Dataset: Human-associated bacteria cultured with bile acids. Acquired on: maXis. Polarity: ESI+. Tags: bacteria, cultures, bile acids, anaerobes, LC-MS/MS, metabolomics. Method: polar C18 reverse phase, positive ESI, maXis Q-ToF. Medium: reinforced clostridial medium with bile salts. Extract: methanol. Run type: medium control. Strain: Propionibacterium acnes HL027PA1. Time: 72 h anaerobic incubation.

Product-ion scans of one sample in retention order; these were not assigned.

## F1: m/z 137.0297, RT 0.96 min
```text
137.030 ... 1.000
119.018 ... 0.974
110.017 ... 0.544
94.021 ... 0.241
92.005 ... 0.238
82.020 ... 0.192
109.032 ... 0.070
120.018 ... 0.044
91.033 ... 0.044
```

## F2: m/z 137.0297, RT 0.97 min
```text
119.018 ... 1.000
137.029 ... 0.926
110.017 ... 0.716
94.021 ... 0.177
91.035 ... 0.155
92.006 ... 0.146
82.018 ... 0.115
120.021 ... 0.063
95.028 ... 0.049
76.991 ... 0.043
120.001 ... 0.034
```

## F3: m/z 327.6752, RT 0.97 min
```text
110.053 ... 1.000
84.061 ... 0.679
227.104 ... 0.501
129.085 ... 0.237
86.077 ... 0.122
298.132 ... 0.082
308.164 ... 0.082
209.091 ... 0.077
155.066 ... 0.075
223.098 ... 0.072
136.055 ... 0.057
241.110 ... 0.048
290.152 ... 0.047
156.061 ... 0.047
213.112 ... 0.045
111.055 ... 0.044
228.103 ... 0.042
84.025 ... 0.042
```

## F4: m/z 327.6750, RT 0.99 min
```text
110.053 ... 1.000
84.061 ... 0.767
227.102 ... 0.326
129.086 ... 0.303
86.076 ... 0.129
156.062 ... 0.117
298.128 ... 0.106
155.066 ... 0.101
209.091 ... 0.084
136.058 ... 0.080
136.047 ... 0.077
223.096 ... 0.071
308.164 ... 0.065
102.036 ... 0.063
85.064 ... 0.061
147.060 ... 0.056
120.065 ... 0.051
111.055 ... 0.046
```

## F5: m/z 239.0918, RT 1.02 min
```text
136.059 ... 1.000
123.028 ... 0.275
165.040 ... 0.228
119.032 ... 0.167
91.034 ... 0.113
147.030 ... 0.094
84.061 ... 0.091
182.068 ... 0.074
84.940 ... 0.063
129.085 ... 0.051
110.054 ... 0.050
137.063 ... 0.044
112.070 ... 0.038
228.170 ... 0.036
95.030 ... 0.032
```

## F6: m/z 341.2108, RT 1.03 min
```text
244.156 ... 1.000
110.052 ... 0.919
84.060 ... 0.649
86.077 ... 0.527
129.084 ... 0.448
136.045 ... 0.299
147.098 ... 0.229
244.119 ... 0.208
127.068 ... 0.185
187.093 ... 0.181
130.069 ... 0.173
84.023 ... 0.166
155.066 ... 0.161
226.142 ... 0.157
166.045 ... 0.153
98.043 ... 0.148
156.062 ... 0.139
116.052 ... 0.133
```

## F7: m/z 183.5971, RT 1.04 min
```text
110.053 ... 1.000
86.076 ... 0.178
83.040 ... 0.157
93.026 ... 0.133
111.056 ... 0.071
136.059 ... 0.053
116.052 ... 0.050
91.035 ... 0.043
156.062 ... 0.042
119.031 ... 0.036
```

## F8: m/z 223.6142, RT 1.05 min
```text
129.086 ... 1.000
84.061 ... 0.589
86.077 ... 0.115
110.053 ... 0.096
116.053 ... 0.081
127.070 ... 0.073
130.088 ... 0.067
175.103 ... 0.055
104.033 ... 0.055
112.058 ... 0.044
195.100 ... 0.042
115.069 ... 0.039
85.064 ... 0.038
101.088 ... 0.033
136.060 ... 0.032
```

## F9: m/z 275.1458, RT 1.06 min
```text
136.060 ... 1.000
187.094 ... 0.758
129.086 ... 0.356
119.032 ... 0.347
91.035 ... 0.253
86.077 ... 0.208
84.061 ... 0.199
258.147 ... 0.108
173.114 ... 0.096
137.062 ... 0.094
230.130 ... 0.091
258.126 ... 0.079
130.034 ... 0.071
84.025 ... 0.069
110.054 ... 0.057
147.027 ... 0.052
200.125 ... 0.050
102.036 ... 0.049
```

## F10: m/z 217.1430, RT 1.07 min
```text
116.053 ... 1.000
86.076 ... 0.321
84.061 ... 0.231
110.054 ... 0.126
118.069 ... 0.111
117.057 ... 0.087
129.086 ... 0.085
112.069 ... 0.061
91.035 ... 0.044
85.064 ... 0.042
86.043 ... 0.040
123.041 ... 0.040
173.123 ... 0.039
84.025 ... 0.034
132.084 ... 0.034
82.042 ... 0.034
85.007 ... 0.034
119.033 ... 0.034
```

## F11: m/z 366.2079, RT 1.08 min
```text
110.053 ... 1.000
166.047 ... 0.476
234.113 ... 0.355
251.140 ... 0.343
178.120 ... 0.209
281.142 ... 0.195
230.127 ... 0.174
223.143 ... 0.174
235.109 ... 0.172
156.061 ... 0.140
86.076 ... 0.136
164.094 ... 0.128
84.024 ... 0.067
212.117 ... 0.067
253.122 ... 0.061
129.085 ... 0.058
136.062 ... 0.057
84.061 ... 0.056
```

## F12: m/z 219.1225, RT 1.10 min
```text
86.077 ... 1.000
132.086 ... 0.150
84.062 ... 0.150
110.053 ... 0.113
84.024 ... 0.093
120.063 ... 0.076
121.068 ... 0.052
112.065 ... 0.050
128.089 ... 0.050
103.036 ... 0.046
173.116 ... 0.043
136.058 ... 0.037
126.873 ... 0.033
152.070 ... 0.032
```
